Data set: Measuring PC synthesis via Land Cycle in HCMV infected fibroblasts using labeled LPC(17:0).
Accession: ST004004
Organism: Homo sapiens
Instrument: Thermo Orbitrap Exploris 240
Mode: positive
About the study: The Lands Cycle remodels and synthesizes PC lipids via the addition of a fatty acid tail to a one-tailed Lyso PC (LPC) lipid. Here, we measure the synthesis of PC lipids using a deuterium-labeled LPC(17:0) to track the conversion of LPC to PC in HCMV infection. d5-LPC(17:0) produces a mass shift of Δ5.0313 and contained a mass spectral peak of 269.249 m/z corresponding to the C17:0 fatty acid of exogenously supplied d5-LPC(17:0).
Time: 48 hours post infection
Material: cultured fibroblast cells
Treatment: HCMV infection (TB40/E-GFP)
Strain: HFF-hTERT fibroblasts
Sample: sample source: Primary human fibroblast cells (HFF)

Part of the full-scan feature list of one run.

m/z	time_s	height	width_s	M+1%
429.089	542	5.3e4	39	-
658.611	543	6.9e5	5	43
737.749	543	3.0e5	4	48
817.716	543	2.1e5	10	-
840.727	543	1.8e5	4	50
862.710	543	1.7e5	4	-
763.745	543	9.6e4	3	-
808.618	543	8.4e4	7	50
1518.420	543	8.0e4	3	-
839.698	543	6.9e4	11	-
691.604	543	5.5e4	5	-
786.636	544	1.6e5	8	54
708.628	544	9.0e4	4	-
778.574	544	6.6e4	7	-
726.697	544	5.5e4	5	-
607.566	545	1.1e5	6	44
686.632	545	8.1e4	7	-
691.584	545	7.2e4	8	-
948.702	545	5.8e4	4	-
644.634	546	5.4e5	4	44
662.644	546	4.2e5	4	52
829.715	546	3.1e5	14	49
802.668	546	1.5e5	21	62
763.764	546	9.2e4	4	-
770.722	546	6.2e4	9	-
844.678	546	4.4e5	23	59
671.558	546	7.6e4	8	44
851.696	546	5.9e4	14	-
812.652	547	1.8e5	7	57
666.603	547	1.2e5	8	54
834.634	547	8.6e4	6	-
1310.379	547	7.1e4	3	-
628.587	548	7.2e4	8	-
734.644	548	6.3e4	3	-
684.627	549	4.1e5	7	48
649.592	549	3.3e5	4	50
593.550	549	2.2e5	4	49
633.543	549	1.6e5	4	57
689.584	549	9.3e4	4	-
768.723	549	7.0e4	3	-
912.785	549	5.5e4	3	-
712.681	550	1.1e5	5	56
631.613	550	7.3e4	4	-
876.683	550	1.0e5	36	-
620.634	551	7.0e4	4	-
896.702	551	6.0e4	12	-
946.686	552	5.2e4	6	81
638.645	553	8.6e4	4	-
830.663	554	6.2e5	7	59
852.644	554	2.6e5	6	54
874.626	554	1.3e5	6	51
871.697	555	4.4e5	20	37
894.694	555	2.7e5	33	62
852.683	555	2.1e5	23	-
944.709	555	7.9e4	15	-
902.698	555	6.0e4	16	-
856.678	555	1.4e5	7	-
829.687	555	7.2e4	21	-
737.749	556	6.1e5	4	59
688.600	556	3.8e5	4	47
1322.264	556	2.5e5	3	80
776.764	556	2.4e5	4	-
709.717	556	2.2e5	4	43
740.613	556	1.9e5	4	45
763.745	556	1.6e5	3	58
675.645	556	1.5e5	4	-
749.748	556	1.4e5	4	64
795.771	556	1.4e5	4	-
697.626	556	1.3e5	4	-
716.632	556	1.2e5	3	-
723.733	556	1.1e5	4	-
735.714	556	9.0e4	3	-
757.603	556	8.9e4	3	-
791.776	556	8.8e4	4	-
1063.906	556	7.1e4	3	-
442.295	556	6.5e4	7	-
288.922	556	6.1e4	112	-
750.543	556	5.7e4	6	-
614.623	557	4.6e5	4	38
694.681	557	2.2e5	4	48
694.651	557	1.7e5	3	-
754.574	557	8.5e4	11	59
730.574	557	8.1e4	6	-
910.686	557	7.5e4	3	-
766.579	557	6.0e4	22	-
679.430	558	2.6e5	4	32
780.550	558	1.5e5	5	50
805.235	558	9.1e4	3	-
768.671	559	6.2e4	21	-
698.642	559	5.6e5	5	44
777.780	559	2.9e5	4	37
803.776	559	7.0e4	3	-
691.527	560	3.8e5	5	40
920.709	560	2.6e5	19	57
752.675	560	1.8e5	6	70
697.608	560	1.7e5	5	34
853.686	560	1.2e5	25	-
743.540	560	1.1e5	4	-
653.571	560	1.1e5	5	-
856.722	560	7.3e4	4	-
379.131	560	5.2e4	19	-
878.699	561	2.3e5	21	69
896.710	561	1.9e5	26	65
760.530	561	5.2e4	4	-
724.681	562	4.0e5	4	46
1300.122	562	2.9e5	3	100
705.516	562	2.7e5	4	51
709.528	562	1.7e5	4	-
620.561	562	1.2e5	4	-
700.624	562	9.6e4	3	-
299.062	562	7.8e4	14	-
286.301	562	6.5e4	71	-
447.347	562	5.9e4	5	-
772.738	562	5.7e4	7	-
715.545	563	5.3e5	4	45
698.665	563	4.5e5	4	47
770.703	563	4.5e5	4	48
625.576	563	3.7e5	4	-
669.613	563	3.1e5	4	-
686.609	563	3.1e5	4	44
732.535	563	3.0e5	4	46
1037.834	563	2.5e5	4	64
1267.172	563	2.4e5	3	-
656.618	563	2.2e5	4	44
691.564	563	2.0e5	5	-
783.532	563	2.0e5	5	52
769.707	563	1.7e5	3	-
784.718	563	1.6e5	4	59
828.683	563	1.4e5	28	-
713.547	563	1.3e5	4	-
1023.746	563	1.0e5	3	-
735.572	563	1.0e5	6	-
777.516	563	9.8e4	3	-
728.656	563	9.3e4	3	-
794.686	563	8.4e4	11	-
1005.736	563	8.4e4	4	-
814.710	563	7.6e4	3	-
1047.782	563	7.0e4	3	-
946.725	563	6.4e4	37	-
851.519	563	6.1e4	4	-
912.764	563	5.7e4	18	-
1244.061	563	5.4e4	3	-
843.730	564	2.9e5	13	57
945.712	564	6.1e4	18	-
503.414	564	5.6e4	12	-
762.527	564	5.3e4	25	-
846.291	564	3.1e5	4	84
832.702	564	5.3e4	5	-
885.712	564	5.3e4	16	-
735.770	565	1.5e5	4	50
656.631	565	1.3e5	4	56
754.783	565	6.5e4	3	-
652.660	566	6.9e5	4	51
674.642	566	1.8e5	3	41
928.758	566	6.7e4	16	85
736.660	567	7.5e4	3	-
822.672	567	7.0e4	25	-
684.628	568	1.2e5	7	62
367.336	568	1.0e5	7	-
768.722	568	6.8e4	6	59
660.665	568	1.2e5	5	45
814.668	568	8.5e4	9	-
696.613	569	1.3e5	9	47
689.584	569	1.2e5	6	51
980.277	570	6.3e5	4	88
646.650	570	3.5e5	4	41
664.660	570	2.8e5	5	41
686.643	570	1.5e5	4	41
385.347	570	1.2e5	4	18
765.780	570	6.7e4	6	-
884.709	570	6.4e4	20	-
781.710	570	5.3e4	9	-
855.702	572	6.4e4	25	-
841.745	573	8.3e4	3	131
846.694	573	8.5e4	19	59
768.707	574	3.5e5	5	52
509.456	574	2.7e5	5	34
537.488	574	1.6e5	5	32
719.558	574	1.0e5	5	-
780.707	574	9.1e4	10	-
725.639	574	6.2e4	6	-
840.683	574	5.8e4	9	51
854.699	575	1.0e5	27	-
856.723	575	8.0e4	3	-
740.712	576	5.2e4	3	-
668.582	578	5.8e4	13	-
699.596	578	7.8e4	3	-
881.718	578	6.4e4	34	-
858.694	580	9.4e4	10	60
874.716	580	9.3e4	21	-
930.774	581	5.5e4	16	69
872.709	582	5.9e5	20	50
880.715	582	1.1e5	25	-
209.117	583	4.5e5	32	-
660.665	583	4.3e5	4	46
898.725	583	4.3e5	21	62
678.675	583	3.9e5	4	44
922.725	583	1.8e5	24	-
830.699	583	1.3e5	22	49
779.795	583	1.1e5	4	67
